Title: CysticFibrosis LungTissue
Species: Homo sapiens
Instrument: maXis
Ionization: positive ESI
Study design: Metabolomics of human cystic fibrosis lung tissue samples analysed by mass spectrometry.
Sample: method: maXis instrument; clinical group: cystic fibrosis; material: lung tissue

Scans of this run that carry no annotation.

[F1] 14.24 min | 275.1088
**MAJOR, 20-100%** 198.931 216.942 234.952 236.946 275.112
**MODERATE, 5-20%** 111.127 112.929 127.916 138.966 140.917 162.938 172.035 180.940 181.958 186.918 191.878 194.901 195.910 199.928 200.929 208.894 208.925 210.922 215.897 217.948 218.946 222.934 235.952 239.956 241.959 242.905 252.962 253.976 257.969 267.048 270.907

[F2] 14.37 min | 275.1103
**MAJOR, 20-100%** 198.932 275.111
**MODERATE, 5-20%** 216.943 234.952
**MINOR, 0-5%** 110.074 116.931 134.942 138.965 153.950 178.156 180.954 181.955 182.906 190.901 192.975 196.894 199.930 200.931 208.839 210.934 212.918 216.886 217.104 217.944 218.140 218.938 221.929 222.007 233.913 235.952 236.948 239.948 252.965 253.894 257.965 258.969

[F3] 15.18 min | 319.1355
**MAJOR, 20-100%** 319.137
**MODERATE, 5-20%** 126.007 184.949 185.900 198.056 222.884 249.895 250.906 257.898 260.962 261.134 267.100 271.930 290.995 294.912 297.902 302.951
**MINOR, 0-5%** 237.869

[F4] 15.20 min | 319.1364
**MAJOR, 20-100%** 319.138
**MODERATE, 5-20%** 261.134 269.921
**MINOR, 0-5%** 158.098 172.962 187.916 195.072 212.926 219.909 230.933 233.914 241.941 242.901 245.878 249.889 251.911 254.890 256.889 259.878 260.218 261.943 262.004 262.138 270.923 271.862 276.130 276.921 277.920 279.915 280.914 281.301 282.218 297.893 299.845 299.876 308.182

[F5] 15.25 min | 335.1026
**MAJOR, 20-100%** 145.020 203.062 233.067 258.898 272.885 276.907 294.914 335.106
**MODERATE, 5-20%** 56.909 115.011 135.016 159.037 163.023 177.047 189.043 207.047 222.882 233.904 237.852 245.890 259.891 277.909 280.897 285.914 286.907 290.896 295.919 296.872 296.920 299.934 300.886 304.303 312.934 313.201 313.879 317.941

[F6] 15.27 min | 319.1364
**MAJOR, 20-100%** 319.138
**MODERATE, 5-20%** 261.134
**MINOR, 0-5%** 194.906 213.875 215.881 215.927 221.862 223.907 224.894 233.902 239.936 242.891 251.924 257.092 258.896 259.914 262.136 264.838 267.923 269.920 281.874 281.925 297.908 305.894

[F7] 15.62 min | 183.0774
**MAJOR, 20-100%** 124.972 161.065 183.078
**MODERATE, 5-20%** 88.952 100.993 106.963 111.963 115.968 126.973 133.979 134.940 141.961 145.017 155.960 156.932 160.941 166.956 172.964 174.977
**MINOR, 0-5%** 97.956 98.965 116.928 120.950 125.967 126.044 136.947 152.954 154.951 158.971 163.961 180.946

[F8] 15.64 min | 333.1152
**MAJOR, 20-100%** 276.910 333.115
**MODERATE, 5-20%** 216.882 232.904 245.123 258.895 272.889 275.111 276.112 281.901 290.893 294.918 307.912 322.395
**MINOR, 0-5%** 120.076 123.107 130.065 136.054 245.861 251.117 254.877 255.045 256.916 260.908 263.880 265.050 270.878 277.916 288.897 295.917 299.904 301.867 308.905 312.936 322.035 329.888

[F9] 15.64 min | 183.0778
**MAJOR, 20-100%** 161.067 183.078
**MODERATE, 5-20%** 88.950 95.030 106.964 115.970 116.932 122.946 124.976 133.982 134.941 134.981 139.053 141.965 142.985 145.019 145.949 148.063 154.961 166.964 171.022
**MINOR, 0-5%** 96.997 97.960 138.964 156.973 163.025 163.965 164.958

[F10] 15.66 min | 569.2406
**MAJOR, 20-100%** 393.210 569.242
**MODERATE, 5-20%** 394.214 395.207 409.828 421.884 431.456 444.780 476.096 479.333 485.380 493.879 510.289 516.736 554.795 567.036
**MINOR, 0-5%** 457.818 459.821 475.813 503.799 530.784 534.793

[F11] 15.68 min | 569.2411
**MAJOR, 20-100%** 393.209 394.213 569.248
**MODERATE, 5-20%** 300.117 381.852 394.264 395.231
**MINOR, 0-5%** 141.025 184.101 264.132 320.194 335.852 359.863 366.045 384.777 403.785 410.861 417.831 419.287 430.763 438.147 443.661 445.313 463.150 467.129 487.318 505.778 512.288 514.766 516.126 526.438 528.530 541.768 550.786 567.303

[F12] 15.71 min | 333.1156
**MAJOR, 20-100%** 275.111 333.116
**MINOR, 0-5%** 139.060 180.937 206.882 209.840 217.104 246.860 249.931 254.865 258.896 272.893 275.218 276.111 276.909 280.860 280.896 281.883 286.904 287.106 287.128 288.881 290.901 293.081 294.919 299.894 299.930 302.906 307.913 312.931 314.379 317.916 317.941 323.882 327.880 330.877

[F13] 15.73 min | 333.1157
**MAJOR, 20-100%** 275.112 333.116
**MINOR, 0-5%** 214.920 217.104 218.095 242.906 247.139 254.880 255.970 258.898 263.872 272.889 276.114 276.907 277.105 286.901 287.101 291.905 294.920 299.923 300.034 300.886 312.930

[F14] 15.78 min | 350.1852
**MAJOR, 20-100%** 67.024 99.053 100.991 115.006 133.019 159.034 163.033 177.044 178.044 189.042 194.910 203.059 205.923 207.056 215.888 221.068 233.079 250.048 254.040 254.916 263.134 264.889 276.345 284.852 290.901 291.893 310.868 312.377 320.393 320.876 327.877 329.886 331.896 350.189
**MODERATE, 5-20%** 226.897 244.913

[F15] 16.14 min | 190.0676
**MAJOR, 20-100%** 145.017 190.070
**MODERATE, 5-20%** 97.022 101.024 104.029 113.035 115.009 117.039 117.935 130.051 135.050 143.941 145.965 148.944 149.047 152.065 152.951 153.972 157.947 161.064 162.054 162.984 163.031 168.066 168.924
**MINOR, 0-5%** 100.988 126.046 134.943 139.053 160.902 163.981 178.919

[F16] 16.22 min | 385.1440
**MAJOR, 20-100%** 345.151 385.147
**MODERATE, 5-20%** 131.006 133.953 185.077 195.059 237.060 243.863 244.887 250.906 251.925 261.882 282.885 283.261 294.871 300.891 303.876 305.215 310.883 310.917 316.859 317.154 318.903 319.156 324.860 326.927 337.894 340.377 343.868 344.332 346.895 350.897 353.769 362.217 364.916 378.871

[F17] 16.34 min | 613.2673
**MAJOR, 20-100%** 437.237 438.241 613.262
**MODERATE, 5-20%** 128.898 170.106 186.119 212.146 213.090 218.040 233.138 244.729 255.118 334.163 356.144 380.146 396.215 412.840 437.315 438.314 439.239 477.694 480.509 500.137 542.214 544.091 564.450 566.789 579.063 584.947 589.760 596.830
**MINOR, 0-5%** 167.079 171.114 187.095 196.058 345.186

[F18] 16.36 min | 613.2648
**MAJOR, 20-100%** 437.237 438.242 613.270
**MINOR, 0-5%** 437.070 439.244

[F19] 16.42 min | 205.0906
**MAJOR, 20-100%** 184.971 205.093
**MODERATE, 5-20%** 118.934 125.940 125.985 135.955 138.915 138.970 145.017 147.923 148.949 154.961 156.969 157.922 161.066 163.963 166.964 183.079 183.964 191.937 198.191
**MINOR, 0-5%** 158.001 192.965 200.945

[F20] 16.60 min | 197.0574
**MAJOR, 20-100%** 156.966 168.053 179.991 195.085 197.057
**MODERATE, 5-20%** 65.048 97.029 100.992 104.029 110.072 117.041 120.951 125.936 133.029 137.042 138.958 139.049 139.974 140.951 142.035 146.044 148.942 155.044 156.932 157.947 158.007 158.967 159.049 165.946 166.951 169.055 170.965 171.961 174.975 180.946 184.968

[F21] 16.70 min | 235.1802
**MAJOR, 20-100%** 235.180
**MODERATE, 5-20%** 195.915 198.928 199.924 200.923 208.927 209.948 216.942 232.931
**MINOR, 0-5%** 103.050 140.920 146.916 148.936 166.924 169.922 177.894 180.925 183.940 192.946 194.954 197.917 198.962 212.955 213.912 216.028 221.918 224.130 225.033 225.113

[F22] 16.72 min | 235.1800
**MAJOR, 20-100%** 198.930 235.182
**MODERATE, 5-20%** 139.003 140.919 149.905 180.915 182.937 191.942 194.953 195.919 199.926 200.953 208.924 216.939
**MINOR, 0-5%** 61.058 116.004 120.951 130.045 134.942 163.017 173.936 175.932 176.938 178.898 181.919 184.920 200.920 203.916 209.926 214.950 216.035 217.939 221.922 222.945 230.925 232.112

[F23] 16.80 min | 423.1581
**MAJOR, 20-100%** 233.071 423.163
**MODERATE, 5-20%** 129.096 145.014 189.042 203.064 211.154 252.074 277.087 277.107 285.860 289.353 302.813 310.886 316.851 320.871 321.104 329.823 330.907 336.887 338.894 349.352 357.853 359.869 362.883 364.377 364.877 369.831 371.661 376.830 381.883 382.859 394.878 396.847 400.849 421.170

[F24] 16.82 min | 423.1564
**MAJOR, 20-100%** 233.071 423.154
**MODERATE, 5-20%** 115.004 145.017 159.030 177.048 185.897 189.046 190.042 203.067 207.057 215.055 216.059 221.073 247.082 251.080 252.066 259.083 274.322 277.093 278.104 290.892 319.376 321.123 322.129 355.165 365.157 376.876
**MINOR, 0-5%** 234.070 272.888 295.200 303.865 338.395 340.281 354.202 394.191

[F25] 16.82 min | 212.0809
**MAJOR, 20-100%** 97.958 106.963 115.969 124.974 133.979 183.078 212.080
**MODERATE, 5-20%** 59.977 86.026 88.951 117.037 118.941 124.900 125.986 126.044 134.943 136.955 139.047 141.947 145.019 154.960 161.062 161.954 163.021 166.950 168.057 172.970 173.928 174.069 175.954 189.040 191.938 194.911 194.962 203.057 207.053

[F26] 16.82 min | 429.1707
**MAJOR, 20-100%** 429.169
**MODERATE, 5-20%** 271.868 320.881 330.388
**MINOR, 0-5%** 165.051 195.050 206.885 243.131 261.920 276.175 281.880 300.902 309.869 314.865 318.201 320.912 336.832 337.854 341.357 343.399 349.916 350.875 356.729 358.853 359.844 360.364 364.141 371.243 371.854 378.819 388.187 396.847 411.860 414.840 424.677 427.162

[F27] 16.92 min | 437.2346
**MAJOR, 20-100%** 437.236
**MODERATE, 5-20%** 185.907 232.895 260.096 262.923 279.216 302.875 305.149 312.362 314.857 314.897 322.892 326.851 332.864 334.846 334.872 338.359 340.872 342.851 350.761 350.872 360.860 376.868 378.874 379.893 396.721 396.877 413.170 414.214 416.839 430.907 435.147
**MINOR, 0-5%** 228.135 284.849 325.368 388.171

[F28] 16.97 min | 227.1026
**MAJOR, 20-100%** 138.962 145.019 166.960 184.970 227.104
**MODERATE, 5-20%** 100.990 126.043 133.957 139.051 147.935 148.929 154.944 155.917 156.975 161.062 164.926 165.939 167.962 173.936 174.987 178.929 182.936 183.080 187.032 187.928 189.045 191.942 200.082 200.946 202.976 205.093 207.982 208.997 214.943
**MINOR, 0-5%** 120.950

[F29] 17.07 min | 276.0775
**MAJOR, 20-100%** 198.931 216.940 234.951
**MODERATE, 5-20%** 134.938 152.997 158.930 180.928 194.902 199.925 210.049 213.923 214.911 215.882 217.943 221.926 226.065 232.928 235.949 236.958 239.960 241.962 252.963 256.914 257.970 258.970 274.093 276.081
**MINOR, 0-5%** 116.931 191.951 200.929 208.926 218.936 230.930 235.009 250.947 259.919

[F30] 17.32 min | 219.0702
**MAJOR, 20-100%** 139.050 190.071 219.071
**MODERATE, 5-20%** 108.032 111.020 113.036 115.008 117.040 123.043 123.962 126.045 133.034 137.040 138.961 142.998 146.042 148.918 152.059 155.042 157.952 159.051 161.067 163.026 163.063 164.926 168.054 175.944 177.060 181.034 181.062 189.043 192.950 196.100 207.050 212.918 214.954
